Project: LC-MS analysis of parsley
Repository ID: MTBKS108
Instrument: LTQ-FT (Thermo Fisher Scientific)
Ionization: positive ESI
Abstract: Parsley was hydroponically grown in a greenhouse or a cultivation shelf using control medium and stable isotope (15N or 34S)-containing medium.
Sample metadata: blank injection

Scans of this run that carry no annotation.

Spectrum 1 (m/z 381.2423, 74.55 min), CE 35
strong (>30%): 363.3095
medium (5-30%): 362.4098
weak (<5%): 364.2745

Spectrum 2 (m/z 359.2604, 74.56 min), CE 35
strong (>30%): 341.3232
medium (5-30%): 317.8211 323.2246
weak (<5%): 313.3426

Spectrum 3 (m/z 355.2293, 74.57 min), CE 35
strong (>30%): 313.8896 337.3910
medium (5-30%): 267.0265 313.2234
weak (<5%): 225.1609 319.2926

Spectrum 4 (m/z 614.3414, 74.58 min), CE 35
strong (>30%): 595.8299 596.7268
medium (5-30%): 265.3039 428.4750 556.1226 564.0093 567.2048 568.1169 569.5784 591.0324

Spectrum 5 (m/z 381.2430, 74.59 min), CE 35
strong (>30%): 363.2765
medium (5-30%): 371.9682
weak (<5%): 323.1159

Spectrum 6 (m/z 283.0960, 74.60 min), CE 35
strong (>30%): 240.0371 265.1803 268.1101
medium (5-30%): 133.0138 149.1305 151.0177 177.0965 241.1915 242.0297 269.0695

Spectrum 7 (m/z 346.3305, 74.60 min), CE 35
strong (>30%): 328.3417
medium (5-30%): 122.0685 284.2287 301.1988 305.2051 310.2910 329.2639
weak (<5%): 235.0486 274.3079 275.1380

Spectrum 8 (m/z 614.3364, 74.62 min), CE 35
strong (>30%): 540.3970 555.5424 567.7877 594.8312 595.6617 596.6379 600.8747 605.2837
medium (5-30%): 287.1806 399.2577

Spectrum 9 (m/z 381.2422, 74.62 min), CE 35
strong (>30%): 363.2717
medium (5-30%): 362.3221
weak (<5%): 339.9809

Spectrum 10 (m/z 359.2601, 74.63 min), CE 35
strong (>30%): 341.3016
medium (5-30%): 251.2874 313.3452 323.3655
weak (<5%): 265.2948

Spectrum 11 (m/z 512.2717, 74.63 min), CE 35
strong (>30%): 493.8736 494.7119
medium (5-30%): 281.3000 344.7349 465.9974 466.7219 476.2930 484.1274 495.5438 501.7986

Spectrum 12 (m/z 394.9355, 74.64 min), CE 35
strong (>30%): 377.3709
medium (5-30%): 255.2008 354.0154 376.3489

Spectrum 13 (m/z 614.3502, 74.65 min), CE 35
strong (>30%): 464.4329 567.6577 596.2775
medium (5-30%): 215.2732 485.9755 497.2851 551.4247 593.0343 595.5706 597.2409

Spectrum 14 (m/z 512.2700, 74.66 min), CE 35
strong (>30%): 494.1902 495.0037
medium (5-30%): 280.1177 336.2440 465.5631 468.3979 484.2416 491.9272 495.7038 502.7418

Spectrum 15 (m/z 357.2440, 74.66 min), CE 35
strong (>30%): 339.2729
medium (5-30%): 245.2696 263.3017 315.8321 321.1896 338.3502

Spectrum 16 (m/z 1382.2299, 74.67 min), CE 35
strong (>30%): 1110.4934 1337.8458 1350.0032
medium (5-30%): 1364.2786

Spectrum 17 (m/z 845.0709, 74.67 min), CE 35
strong (>30%): 349.3606 558.1548 713.0193 756.4615 789.2980 795.3491 799.5028 808.4498 814.5361 816.5468

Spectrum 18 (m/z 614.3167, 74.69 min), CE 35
strong (>30%): 595.9145 596.6398
medium (5-30%): 287.0625 352.6969 423.4870 567.7729 568.3730 577.5286 591.4007 597.4499

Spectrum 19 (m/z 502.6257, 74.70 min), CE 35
strong (>30%): 318.0774 394.7021 447.8842 453.1338 456.2818 459.4571 466.2372 474.4531 484.0774 485.0825

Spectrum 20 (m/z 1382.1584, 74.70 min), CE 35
strong (>30%): 1327.3625 1339.3297 1345.8260 1346.4833 1355.0753
medium (5-30%): 1278.4932 1358.5828

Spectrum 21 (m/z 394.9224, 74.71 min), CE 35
strong (>30%): 377.2111
medium (5-30%): 337.3156
weak (<5%): 265.0334

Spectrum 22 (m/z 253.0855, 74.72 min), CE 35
strong (>30%): 151.0783
medium (5-30%): 129.0157 152.0312 167.1868 197.0468 225.0807 235.2118 238.1445
weak (<5%): 179.1370 239.0841

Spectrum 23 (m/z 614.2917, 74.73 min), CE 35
strong (>30%): 381.3531 568.8941 577.8973 595.3765 596.3992 597.2885 604.9443
medium (5-30%): 421.0023 567.1658 601.0095

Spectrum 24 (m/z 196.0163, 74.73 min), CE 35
strong (>30%): 138.0584 154.9039
medium (5-30%): 138.9857 177.1454 178.0451 186.8963
weak (<5%): 106.8680 151.9406 153.1343 167.9496

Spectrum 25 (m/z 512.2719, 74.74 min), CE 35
strong (>30%): 395.9742 494.0616 494.9311 503.2192
medium (5-30%): 371.3691 452.2532 454.4420 466.2975 471.0465 491.2414

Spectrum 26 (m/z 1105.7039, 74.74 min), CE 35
strong (>30%): 1042.2828 1059.5493 1087.6014 1089.2217
medium (5-30%): 444.1774 777.8717 1048.9561

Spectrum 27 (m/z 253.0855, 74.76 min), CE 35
strong (>30%): 151.0064
medium (5-30%): 128.8834 197.2062 225.2448 235.1591 238.0245
weak (<5%): 152.0211

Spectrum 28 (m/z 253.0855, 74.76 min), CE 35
strong (>30%): 151.0029
medium (5-30%): 128.9973 151.9543 225.1672 238.1295

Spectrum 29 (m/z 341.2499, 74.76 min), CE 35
strong (>30%): 323.2784
weak (<5%): 135.1057

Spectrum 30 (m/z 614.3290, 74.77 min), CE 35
strong (>30%): 596.0266
medium (5-30%): 377.8769 425.4697 440.1102 453.7228 458.1965 567.7791 570.1527 597.1580 600.0761

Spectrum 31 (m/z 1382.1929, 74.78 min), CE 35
strong (>30%): 1363.5980

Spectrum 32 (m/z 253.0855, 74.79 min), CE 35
strong (>30%): 150.9787
medium (5-30%): 129.0948 152.0772 225.1883 235.1478 237.9902
weak (<5%): 197.1704

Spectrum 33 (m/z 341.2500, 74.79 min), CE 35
strong (>30%): 323.2680
weak (<5%): 247.3042

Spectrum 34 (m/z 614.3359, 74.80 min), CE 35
strong (>30%): 596.1255 597.0700 605.2294
medium (5-30%): 311.1866 345.2452 353.1793 371.4469 453.4889 567.8649 592.6007

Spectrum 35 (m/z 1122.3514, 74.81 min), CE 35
strong (>30%): 990.2212
medium (5-30%): 667.0804 778.3326 870.2172 878.2687 879.1039 890.0394 891.4485 991.2456 1105.3417

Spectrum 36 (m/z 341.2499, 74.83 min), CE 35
strong (>30%): 323.2961

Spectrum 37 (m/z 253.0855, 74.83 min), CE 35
strong (>30%): 150.9873
medium (5-30%): 129.0147 151.9756 197.1878 225.1439 238.0786
weak (<5%): 239.1788

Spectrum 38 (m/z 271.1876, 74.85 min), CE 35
strong (>30%): 253.2469
medium (5-30%): 129.0262 142.9836 156.9937 210.9495 230.0029 235.0297 259.2983
weak (<5%): 77.0150 111.0984

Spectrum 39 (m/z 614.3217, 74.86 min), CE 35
strong (>30%): 561.2534 567.5079 574.4274 577.9954 581.7952 585.3802 591.7515 595.2739 596.3689 597.2833

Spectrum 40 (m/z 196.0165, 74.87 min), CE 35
strong (>30%): 138.0420 154.8176
medium (5-30%): 95.0830 139.0277 168.0967 177.1318 178.1898 184.0744
weak (<5%): 109.9630 149.0981

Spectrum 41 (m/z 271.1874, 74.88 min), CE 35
strong (>30%): 253.2278
medium (5-30%): 123.0406 128.9453 143.1327 147.1163 165.1143 193.1428 225.1514 229.1650 230.0178

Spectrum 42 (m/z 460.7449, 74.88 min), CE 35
strong (>30%): 397.2597 414.2509 419.0768 442.2206 443.2958
medium (5-30%): 206.9720 310.2983 398.1919 400.2264 415.3336

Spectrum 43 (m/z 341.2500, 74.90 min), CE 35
strong (>30%): 325.2932

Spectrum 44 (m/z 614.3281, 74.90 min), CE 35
strong (>30%): 532.0928 569.3331 577.5483 581.6498 595.5555 596.3696 597.5602
medium (5-30%): 359.1913 460.4080 573.8991

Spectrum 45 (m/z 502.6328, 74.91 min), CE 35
strong (>30%): 318.0800 460.9776 484.4209 485.3961
medium (5-30%): 281.3123 307.1039 447.8801 455.8863 457.7940 474.3908

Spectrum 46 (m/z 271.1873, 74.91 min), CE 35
strong (>30%): 253.2273
medium (5-30%): 143.1359 157.0005 171.0212
weak (<5%): 147.0406 192.9950 225.1177 235.2569

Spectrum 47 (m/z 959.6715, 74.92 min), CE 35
strong (>30%): 387.1761 696.9821 706.9359 748.9084 840.5600 844.5822 887.5114 913.5699 916.4109 940.9645

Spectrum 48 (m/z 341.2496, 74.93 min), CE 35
strong (>30%): 325.1770

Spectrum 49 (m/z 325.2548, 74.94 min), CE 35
strong (>30%): 268.1738 269.1595
medium (5-30%): 247.2325 307.2245

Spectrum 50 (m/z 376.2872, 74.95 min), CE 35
strong (>30%): 334.8517 341.2726 358.1675 359.0650
medium (5-30%): 192.1355 197.2499 221.0594 301.2786 320.3084 327.1496

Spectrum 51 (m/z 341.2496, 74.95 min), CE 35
strong (>30%): 323.3235 324.3146
medium (5-30%): 121.0847 149.0979 247.3117 248.2742
weak (<5%): 135.0705

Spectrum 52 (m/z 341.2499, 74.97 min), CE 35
strong (>30%): 325.2892
weak (<5%): 307.2203

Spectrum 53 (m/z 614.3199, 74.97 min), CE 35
strong (>30%): 577.9566 591.8369 595.7717 596.4973
medium (5-30%): 265.2196 481.5292 571.4781 574.5756 602.0892 604.6981

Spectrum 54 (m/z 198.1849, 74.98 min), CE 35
strong (>30%): 68.9520 81.0592 82.9738 92.9595 95.0083 96.9352 99.9953 107.0434 120.9704
medium (5-30%): 113.9810

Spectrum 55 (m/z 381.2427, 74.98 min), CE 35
strong (>30%): 363.2562
medium (5-30%): 339.9737 364.2924

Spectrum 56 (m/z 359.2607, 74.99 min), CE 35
strong (>30%): 341.3293
medium (5-30%): 251.2444 318.0374 323.2708

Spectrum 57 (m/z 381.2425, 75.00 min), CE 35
strong (>30%): 363.2824
weak (<5%): 335.3337 339.8820

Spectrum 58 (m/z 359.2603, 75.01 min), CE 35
strong (>30%): 341.3917
medium (5-30%): 251.2908 265.2941 312.9125 323.3611

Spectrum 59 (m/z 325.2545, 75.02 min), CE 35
strong (>30%): 268.0624 269.2050
medium (5-30%): 307.3664

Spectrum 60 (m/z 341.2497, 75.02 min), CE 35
strong (>30%): 323.2435 324.2731
medium (5-30%): 121.0691 135.0924
weak (<5%): 299.1024

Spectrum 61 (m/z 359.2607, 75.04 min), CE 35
strong (>30%): 341.2798
medium (5-30%): 202.1409 251.1866 312.2858 323.2456
weak (<5%): 318.0465

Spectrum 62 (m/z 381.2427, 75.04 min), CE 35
strong (>30%): 363.3205
medium (5-30%): 339.6939 364.3610
weak (<5%): 335.2858

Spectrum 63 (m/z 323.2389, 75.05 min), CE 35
strong (>30%): 305.2564
medium (5-30%): 135.0509 183.1480 245.3000 247.2739 253.1086 265.1827 268.2463 281.1970 308.2160

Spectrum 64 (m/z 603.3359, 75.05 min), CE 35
strong (>30%): 584.4280 585.3303
medium (5-30%): 543.4327 557.0628 558.2050 560.5759 567.5641 574.3744 576.0239 593.9789

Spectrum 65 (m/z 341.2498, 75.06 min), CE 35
strong (>30%): 323.2700 324.2881
medium (5-30%): 135.0655 314.3864
weak (<5%): 300.8895

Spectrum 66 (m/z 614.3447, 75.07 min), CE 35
strong (>30%): 361.1684 413.0524 441.0533 459.3533 567.8212 578.2189 585.9745 595.5932 596.6271 604.9501

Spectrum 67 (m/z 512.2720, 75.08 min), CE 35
strong (>30%): 339.8583 452.3603 470.8566 494.2573 495.2979 503.1299
medium (5-30%): 251.0503 312.0775 379.3624 504.6773

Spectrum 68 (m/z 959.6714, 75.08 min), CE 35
strong (>30%): 800.5274 929.3087 930.5447 941.3605 943.9694
medium (5-30%): 535.1854 565.4810 672.9001 681.2060 936.4326

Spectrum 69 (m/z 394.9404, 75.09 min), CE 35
strong (>30%): 377.3337
medium (5-30%): 376.2549 386.0663
weak (<5%): 334.3403 354.1725

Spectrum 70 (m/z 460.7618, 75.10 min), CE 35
strong (>30%): 193.1339 397.3872 414.1969 415.1424 419.3209 442.2264 443.3178 451.2031
medium (5-30%): 425.2514 437.7368

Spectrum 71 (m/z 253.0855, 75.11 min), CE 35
strong (>30%): 151.0033
medium (5-30%): 129.0036 152.0808 197.0323 224.9167 238.0640
weak (<5%): 179.0379 235.2662

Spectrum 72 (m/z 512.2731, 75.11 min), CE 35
strong (>30%): 209.0553 470.8677 493.4371 494.2981
medium (5-30%): 221.1346 347.1354 387.2450 390.8862 417.0819 469.7822

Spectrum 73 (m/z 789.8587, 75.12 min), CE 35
strong (>30%): 415.8274 546.2619 589.5387 648.1058 690.1666 747.3360 751.7537 753.5969 771.0489 771.9505

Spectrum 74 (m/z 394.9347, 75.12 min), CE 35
strong (>30%): 376.7306 377.4599
medium (5-30%): 319.0436 353.9181
weak (<5%): 255.2012 337.2736

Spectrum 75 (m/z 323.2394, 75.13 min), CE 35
strong (>30%): 305.2587
medium (5-30%): 109.0577 135.0291 245.1311 247.1129 268.2768 277.1903 287.1875 295.2089 308.1440

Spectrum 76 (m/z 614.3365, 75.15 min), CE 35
strong (>30%): 568.4749 595.4698 596.4159
medium (5-30%): 335.3223 543.5148 551.6054 567.2530 573.1227 592.4341 604.9958

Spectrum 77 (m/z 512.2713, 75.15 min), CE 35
strong (>30%): 494.5493 495.3100
medium (5-30%): 425.9199 427.3577 448.7076 455.9859 465.6549 470.6683 476.5338 503.3459

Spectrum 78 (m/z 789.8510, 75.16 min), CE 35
strong (>30%): 379.3801 445.2866 627.6023 731.1113 752.3491 766.0917 771.5796 772.4999
medium (5-30%): 675.5601 758.5677

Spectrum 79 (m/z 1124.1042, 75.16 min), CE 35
strong (>30%): 964.4489 967.0095 990.9286 991.8572 1012.1111 1109.8533
medium (5-30%): 767.1538 880.2740 892.1267 1104.8013

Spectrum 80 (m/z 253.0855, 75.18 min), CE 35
strong (>30%): 150.9800
medium (5-30%): 128.9861 197.0941 225.0740 235.2085 238.1559
weak (<5%): 151.8879 239.1841

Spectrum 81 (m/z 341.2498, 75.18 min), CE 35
strong (>30%): 323.2620
medium (5-30%): 247.2702

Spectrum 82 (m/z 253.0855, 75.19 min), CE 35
strong (>30%): 151.0444
medium (5-30%): 129.0119 152.0531 197.0718 225.1952 235.1217 238.1821 239.0998
weak (<5%): 179.0717

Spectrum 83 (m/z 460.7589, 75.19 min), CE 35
strong (>30%): 397.4006 419.0702 442.2498 443.2749
medium (5-30%): 190.9845 398.3503 401.2669 419.9836 424.2338 451.5258

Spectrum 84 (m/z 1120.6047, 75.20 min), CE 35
strong (>30%): 990.1655 1102.0271
medium (5-30%): 475.2250 758.2407 878.1160 1083.9828

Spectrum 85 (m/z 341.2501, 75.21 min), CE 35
strong (>30%): 323.2583
weak (<5%): 135.0727 247.2572

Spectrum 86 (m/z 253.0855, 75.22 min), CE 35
strong (>30%): 253.0843
medium (5-30%): 150.9942
weak (<5%): 129.0475 152.0426 197.1447 225.1730 238.0900 239.1537

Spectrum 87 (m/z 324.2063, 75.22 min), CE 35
strong (>30%): 268.1373

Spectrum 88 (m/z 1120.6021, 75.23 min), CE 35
strong (>30%): 1070.0343 1101.9001 1103.0688 1111.4840
medium (5-30%): 618.9224 989.9723 1064.1987 1092.7715

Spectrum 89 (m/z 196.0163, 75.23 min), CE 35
strong (>30%): 137.9268 154.9017
medium (5-30%): 139.0353 151.0667 152.0604 177.1501
weak (<5%): 110.1224 134.9879 179.0432

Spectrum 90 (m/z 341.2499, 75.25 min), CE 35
strong (>30%): 323.2622
medium (5-30%): 247.3068
weak (<5%): 135.0443

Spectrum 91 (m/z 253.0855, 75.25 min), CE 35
strong (>30%): 151.0400
medium (5-30%): 129.0823 152.0732 225.0940 235.2341 238.0991
weak (<5%): 167.1006 197.0765

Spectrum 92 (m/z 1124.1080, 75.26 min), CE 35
strong (>30%): 777.8544 790.2299 913.6028 991.3098 992.2883 1105.8826
medium (5-30%): 989.0181 996.2485 1065.5308 1096.0278

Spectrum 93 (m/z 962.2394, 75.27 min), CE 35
strong (>30%): 333.0304 536.2827 750.8550 801.3276 921.1805 925.8416 927.2469
medium (5-30%): 631.1605 652.5705 930.5278

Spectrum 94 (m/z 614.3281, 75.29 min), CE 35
strong (>30%): 596.3690
medium (5-30%): 287.2283 415.3041 521.3177 524.8401 536.3086 570.5134 585.8350 595.2589 597.1668

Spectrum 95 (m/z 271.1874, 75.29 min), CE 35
strong (>30%): 253.2280
medium (5-30%): 142.9934 146.9527 157.1129 225.0342 229.8162 235.1735
weak (<5%): 133.1516 155.0547 197.0883

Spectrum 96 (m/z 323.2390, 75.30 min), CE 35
strong (>30%): 268.3141 287.2599 305.3279
medium (5-30%): 135.1271 149.0909 247.1340 265.2676 267.1843 277.1516 308.3426

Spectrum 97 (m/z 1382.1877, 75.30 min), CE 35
strong (>30%): 1344.3339 1364.5251
medium (5-30%): 1266.4077 1336.4974

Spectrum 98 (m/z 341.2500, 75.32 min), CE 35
strong (>30%): 325.1765
weak (<5%): 314.3708

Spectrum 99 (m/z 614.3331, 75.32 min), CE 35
strong (>30%): 325.8277 509.9270 567.5143 568.3417 569.9794 572.6325 595.4402 596.2021 597.3381 605.2132

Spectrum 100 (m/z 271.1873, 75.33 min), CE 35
strong (>30%): 253.1196
medium (5-30%): 77.0307 128.9848 143.0163 146.9728 157.1256 171.1827 193.1217 229.1546 239.3009

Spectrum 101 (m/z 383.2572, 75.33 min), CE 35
strong (>30%): 365.2860
medium (5-30%): 294.9979 325.2979 337.1968 339.1396 341.7834
weak (<5%): 359.4171 363.2420

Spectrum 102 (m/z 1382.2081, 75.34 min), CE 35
strong (>30%): 683.3717 1265.7689

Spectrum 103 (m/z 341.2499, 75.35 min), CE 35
strong (>30%): 325.3722
medium (5-30%): 307.2102
weak (<5%): 314.3829

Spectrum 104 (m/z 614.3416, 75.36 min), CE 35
strong (>30%): 595.9781
medium (5-30%): 275.1633 410.4409 525.2473 567.6151 578.5172 581.4476 595.3398 597.3570 605.2489

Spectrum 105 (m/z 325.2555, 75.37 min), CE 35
strong (>30%): 269.1713
medium (5-30%): 247.2859 268.1836 307.2514

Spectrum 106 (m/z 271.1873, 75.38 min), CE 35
strong (>30%): 253.2070
medium (5-30%): 94.9863 111.0740 147.0406 157.1384 164.9904 193.0045 211.1727 225.0370 229.7764

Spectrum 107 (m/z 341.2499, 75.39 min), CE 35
strong (>30%): 325.3854

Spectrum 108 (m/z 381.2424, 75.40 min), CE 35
strong (>30%): 363.3147
weak (<5%): 335.3301 372.2678

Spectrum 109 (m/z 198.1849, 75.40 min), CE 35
strong (>30%): 69.0282 80.9668 83.0415 95.1035 96.9493 107.0570 114.0629 121.0624 180.1584
medium (5-30%): 93.0977

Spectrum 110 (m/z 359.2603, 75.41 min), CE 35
strong (>30%): 341.2866
medium (5-30%): 251.2251 313.0623 317.6871 323.1609

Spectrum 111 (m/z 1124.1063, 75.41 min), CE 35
strong (>30%): 720.2189 972.6721 990.1066 1114.9375
medium (5-30%): 878.2925 892.2699 1027.7716 1106.1172

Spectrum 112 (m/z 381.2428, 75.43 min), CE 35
strong (>30%): 363.2253
weak (<5%): 364.3068

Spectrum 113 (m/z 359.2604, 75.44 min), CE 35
strong (>30%): 341.3509
medium (5-30%): 247.1933 251.2699 312.9750
weak (<5%): 202.1809 283.2672

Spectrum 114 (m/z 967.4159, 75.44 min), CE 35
strong (>30%): 636.3421 695.8516 724.8970 741.7380 790.2014 871.9037 920.8142 929.9172 949.2549 951.3959

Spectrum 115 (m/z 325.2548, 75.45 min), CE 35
strong (>30%): 268.3116 269.2207 307.3474
medium (5-30%): 168.9911 247.2257

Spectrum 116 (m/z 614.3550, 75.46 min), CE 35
strong (>30%): 595.1452 596.0020 596.7605
medium (5-30%): 522.7328 548.8493 549.7416 567.5572 568.5535 572.1979 597.6298

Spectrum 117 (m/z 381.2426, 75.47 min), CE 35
strong (>30%): 363.2215

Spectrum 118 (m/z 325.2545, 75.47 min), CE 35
strong (>30%): 269.1834
medium (5-30%): 307.2305
